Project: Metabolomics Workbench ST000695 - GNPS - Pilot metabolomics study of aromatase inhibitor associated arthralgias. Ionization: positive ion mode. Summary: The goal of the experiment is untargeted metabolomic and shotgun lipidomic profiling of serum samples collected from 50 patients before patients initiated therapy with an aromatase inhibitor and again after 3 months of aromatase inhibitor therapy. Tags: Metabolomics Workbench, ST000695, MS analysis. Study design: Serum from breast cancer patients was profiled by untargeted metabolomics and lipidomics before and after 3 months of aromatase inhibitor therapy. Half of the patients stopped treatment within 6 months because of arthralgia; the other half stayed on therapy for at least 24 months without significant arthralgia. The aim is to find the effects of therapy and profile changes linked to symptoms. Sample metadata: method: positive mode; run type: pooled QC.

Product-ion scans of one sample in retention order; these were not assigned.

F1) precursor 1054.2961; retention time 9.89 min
ms2 = [(147.0662,3),(207.0327,5),(221.0844,16),(266.9989,3),(281.0510,22),(295.1038,12),(299.0624,7),(341.0177,12),(355.0692,40),(359.0284,3),(369.1221,9),(400.9847,3),(415.0362,11),(429.0870,34),(489.0547,4),(503.1057,36),(577.1252,16),(799.1802,3),(1021.2319,3),(1037.2667,21),(1050.9021,5),(1054.2902,100)]

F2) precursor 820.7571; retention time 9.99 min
ms2 = [(519.4375,18),(520.4421,51),(521.4492,76),(522.4579,89),(523.4622,100),(524.4730,32),(525.4756,34),(545.4542,15),(546.4576,52),(547.4625,68),(548.4724,32),(549.4771,38),(573.4863,10),(574.4890,46),(575.4931,67),(576.5042,25),(577.5067,34),(601.5188,9),(602.5190,39),(603.5237,63),(785.6916,10),(803.6989,42)]

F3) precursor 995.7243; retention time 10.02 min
ms2 = [(116.9660,4),(195.0353,100),(599.4986,2),(647.4975,4),(648.5019,5),(649.5175,13),(650.5192,25),(695.5053,3),(978.7153,3),(978.7682,5)]

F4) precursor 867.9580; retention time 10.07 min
ms2 = [(184.0836,21),(509.4578,33),(521.4671,22),(523.4683,84),(547.4728,41),(552.5085,48),(561.4857,100),(563.7901,23),(564.7892,35),(568.4577,19),(573.4724,19),(575.5257,19),(577.5092,57),(578.5125,24),(579.5226,50),(580.5119,28),(580.5357,64),(594.5096,50),(595.4582,19),(611.8768,19),(850.7241,37),(850.8035,29)]

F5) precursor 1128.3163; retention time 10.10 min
ms2 = [(147.0661,2),(207.0330,4),(221.0846,15),(266.9995,2),(281.0511,17),(295.1034,11),(299.0622,5),(341.0181,11),(355.0692,34),(359.0284,2),(369.1225,9),(400.9841,2),(415.0366,8),(429.0868,40),(489.0546,3),(503.1058,25),(577.1252,10),(651.1434,6),(1095.2517,3),(1111.2838,24),(1124.6793,5),(1128.3068,100)]

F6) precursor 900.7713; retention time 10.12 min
ms2 = [(59.0637,1),(575.4998,1),(598.4824,1),(599.4930,3),(600.5003,6),(601.5052,10),(602.5118,12),(603.5182,9),(604.5251,4),(605.5344,2),(627.5137,1),(865.7408,1),(882.7551,1),(883.7446,16),(900.7817,100)]

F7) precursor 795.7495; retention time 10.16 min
ms2 = [(493.4236,5),(494.4280,7),(495.4407,48),(496.4439,77),(521.4560,54),(522.4593,100),(523.4715,15),(524.4747,31),(549.4876,28),(550.4904,63),(551.4998,5),(552.5055,11),(577.5183,24),(578.5213,67),(606.5503,6),(778.6965,4),(793.1720,3)]

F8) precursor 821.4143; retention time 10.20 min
ms2 = [(263.2386,3),(519.4407,4),(520.4430,5),(521.4577,36),(522.4613,49),(523.4730,63),(524.4767,86),(547.4731,66),(548.4766,100),(549.4885,21),(550.4922,33),(552.5082,3),(575.5039,49),(576.5075,88),(577.5184,8),(578.5223,16),(603.5334,9),(604.5388,20),(804.7135,6),(819.1009,3)]

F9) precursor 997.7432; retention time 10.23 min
ms2 = [(116.9692,4),(143.1179,2),(195.0373,73),(575.5012,3),(576.5016,3),(599.5045,4),(600.5114,2),(601.5150,2),(602.5276,2),(623.4987,2),(649.5188,2),(650.5079,2),(651.5328,2),(652.5345,6),(877.7104,2),(920.6888,2),(937.7015,2),(937.7468,5),(955.7593,2),(980.6735,12),(980.7599,3),(997.7565,100)]

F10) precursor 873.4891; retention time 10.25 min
ms2 = [(239.2378,2),(245.2271,3),(261.2218,3),(263.2378,8),(264.2416,3),(313.2747,4),(337.2744,3),(573.4882,35),(574.4913,43),(575.5013,100),(576.5049,89),(577.5184,16),(578.5225,23),(599.5024,78),(600.5058,78),(601.5193,25),(602.5219,37),(838.7366,10),(855.7441,9),(856.7454,76),(870.9656,5)]

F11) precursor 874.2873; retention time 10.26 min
ms2 = [(263.2378,3),(573.4877,9),(574.4919,22),(575.5029,58),(576.5060,100),(577.5114,32),(578.5222,10),(579.5269,3),(599.5043,28),(600.5073,72),(601.5131,26),(602.5221,15),(603.5272,5),(838.7332,3),(856.7471,27),(857.7499,15)]

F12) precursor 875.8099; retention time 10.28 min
ms2 = [(263.2350,3),(264.2390,2),(573.4847,2),(574.4900,13),(575.4968,36),(576.5045,72),(577.5099,100),(578.5140,83),(579.5251,17),(580.5270,14),(599.5046,6),(600.5073,33),(601.5109,70),(602.5153,66),(603.5242,13),(604.5288,11),(840.7364,7),(857.7480,3),(858.7524,64)]

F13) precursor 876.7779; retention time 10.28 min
ms2 = [(264.2400,1),(574.4871,1),(575.4913,4),(576.5013,9),(577.5089,16),(578.5115,17),(579.5178,12),(580.5268,3),(581.5332,2),(600.5060,3),(601.5096,8),(602.5107,12),(603.5183,9),(604.5287,2),(605.5354,2),(841.7474,1),(858.7397,1),(859.7544,12),(876.7831,100)]

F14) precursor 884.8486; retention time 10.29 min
ms2 = [(203.1786,4),(264.2686,10),(269.2291,4),(287.2355,7),(313.2739,4),(537.4841,5),(551.5045,4),(561.4836,6),(563.5025,98),(565.5172,7),(575.5010,12),(585.4850,18),(586.5906,17),(587.5012,21),(589.5158,14),(597.4847,12),(599.5016,17),(611.5024,21),(625.5201,16),(866.8284,100),(867.7428,32),(877.7215,6)]

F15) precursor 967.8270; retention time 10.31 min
ms2 = [(59.0620,3),(391.1680,3),(429.3831,4),(430.3794,3),(446.3778,2),(575.5211,2),(576.4989,2),(577.5222,2),(601.5245,4),(625.5214,2),(685.4379,2),(687.4404,2),(711.4483,5),(773.5959,3),(907.6600,4),(932.8247,2),(932.8922,2),(950.6533,5),(950.7124,4),(950.7834,24),(954.7549,2),(967.8207,100)]

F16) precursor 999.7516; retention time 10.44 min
ms2 = [(100.1121,4),(116.9694,5),(143.1172,11),(195.0361,100),(575.5052,7),(576.4949,9),(577.5115,12),(578.5164,9),(601.4988,8),(601.5231,29),(602.5206,14),(603.5206,6),(603.5379,9),(652.5345,4),(678.5883,6),(879.7371,9),(922.6633,7),(939.7245,14),(939.7601,32),(957.7612,13),(982.6650,23),(982.6992,39)]

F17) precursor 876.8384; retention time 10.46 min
ms2 = [(263.2379,4),(264.2411,4),(265.2518,3),(266.2568,2),(575.5036,40),(576.5063,90),(577.5104,100),(578.5212,84),(579.5243,83),(601.5204,35),(602.5225,93),(603.5250,100),(604.5394,10),(605.5416,12),(841.7546,6),(859.7654,36),(873.9714,6)]

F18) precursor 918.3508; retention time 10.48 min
ms2 = [(611.8986,3),(612.8859,25),(613.8900,100),(614.8982,25),(915.3965,2),(918.3483,65)]

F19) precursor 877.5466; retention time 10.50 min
ms2 = [(264.2408,2),(265.2488,2),(575.5023,12),(576.5059,48),(577.5109,93),(578.5172,100),(579.5256,76),(580.5287,52),(601.5177,8),(602.5216,45),(603.5253,91),(604.5293,74),(605.5376,6),(606.5440,5),(842.7521,3),(860.7667,23),(874.9666,3)]

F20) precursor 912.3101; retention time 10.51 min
ms2 = [(264.2683,1),(565.5178,1),(579.5278,1),(589.5211,1),(591.5358,5),(603.5331,1),(606.8448,2),(607.8525,22),(608.8600,25),(609.8664,23),(610.8732,16),(611.8778,12),(612.8847,6),(613.5165,2),(613.8903,3),(614.6230,2),(615.5359,1),(625.5209,2),(639.5291,1),(894.8625,8),(895.7686,2),(912.3151,100)]

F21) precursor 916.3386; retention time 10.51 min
ms2 = [(610.8714,7),(611.8792,75),(612.8859,69),(613.8918,28),(614.8936,3),(916.3380,100)]

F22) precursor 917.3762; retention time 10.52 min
ms2 = [(611.8804,12),(612.8848,100),(613.8923,69),(614.8960,7)]

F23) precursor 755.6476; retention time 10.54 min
ms2 = [(59.0630,28),(147.1142,4),(161.1318,2),(175.1454,8),(193.2001,3),(243.2051,6),(259.2386,4),(369.3226,4),(369.3522,52),(482.4698,4),(755.6423,100)]

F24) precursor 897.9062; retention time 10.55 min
ms2 = [(575.5052,20),(576.5084,11),(577.5226,9),(587.4883,5),(589.5167,100),(591.5304,90),(598.4977,8),(598.5876,7),(599.4937,16),(600.5085,27),(600.6038,33),(601.5165,94),(602.5168,12),(603.5399,60),(615.5375,27),(617.5416,6),(871.7886,16),(880.7391,14),(880.8542,7),(888.8290,4),(894.8156,4),(894.9211,8)]

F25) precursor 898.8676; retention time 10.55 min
ms2 = [(203.1803,3),(269.2258,5),(287.2374,6),(313.2741,9),(339.2925,5),(551.5036,20),(575.5094,5),(577.5198,100),(579.5345,6),(597.4776,3),(599.5028,58),(600.5078,3),(601.5154,46),(601.6136,3),(603.5334,12),(618.6293,3),(625.5187,36),(863.7457,4),(881.7581,36)]

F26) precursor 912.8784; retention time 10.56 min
ms2 = [(264.2699,17),(287.2372,8),(565.5172,13),(589.5184,7),(591.5342,100),(599.4984,7),(608.8615,11),(609.8647,17),(610.8715,14),(611.5021,6),(611.8783,10),(612.8891,6),(613.5173,27),(614.6204,16),(615.5408,6),(625.5182,24),(627.5300,6),(630.6175,15),(632.6290,27),(894.8594,100),(895.7713,27),(905.7565,8)]

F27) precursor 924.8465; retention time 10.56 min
ms2 = [(203.1793,5),(269.2274,7),(287.2375,8),(311.2360,6),(313.2628,9),(339.2893,7),(341.3051,7),(577.5170,81),(579.5339,100),(601.5197,6),(603.5330,93),(605.5466,12),(623.5023,49),(625.5168,50),(627.5351,19),(651.5339,49),(889.7559,4),(907.7697,51)]

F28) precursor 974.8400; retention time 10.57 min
ms2 = [(267.2682,3),(339.2895,1),(577.5222,1),(601.5178,15),(627.5295,1),(653.5535,1),(673.5323,1),(675.5514,18),(677.5684,13),(957.6642,1),(957.6956,1),(957.7930,2),(974.8316,100)]

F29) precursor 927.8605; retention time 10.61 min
ms2 = [(287.2360,7),(315.2682,6),(339.2903,9),(341.3050,5),(577.5185,28),(578.5221,49),(580.5351,6),(602.5217,6),(603.5333,27),(604.5358,53),(605.5496,43),(606.5532,73),(625.5167,16),(626.5212,38),(627.5324,41),(628.5374,91),(629.5530,9),(630.5538,18),(653.5455,24),(654.5522,56),(892.7788,8),(910.7939,100)]

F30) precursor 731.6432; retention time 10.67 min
ms2 = [(59.0634,29),(184.0723,12),(410.3889,2),(410.4089,2),(671.3117,2),(672.5848,3),(729.2975,2),(731.6396,100)]
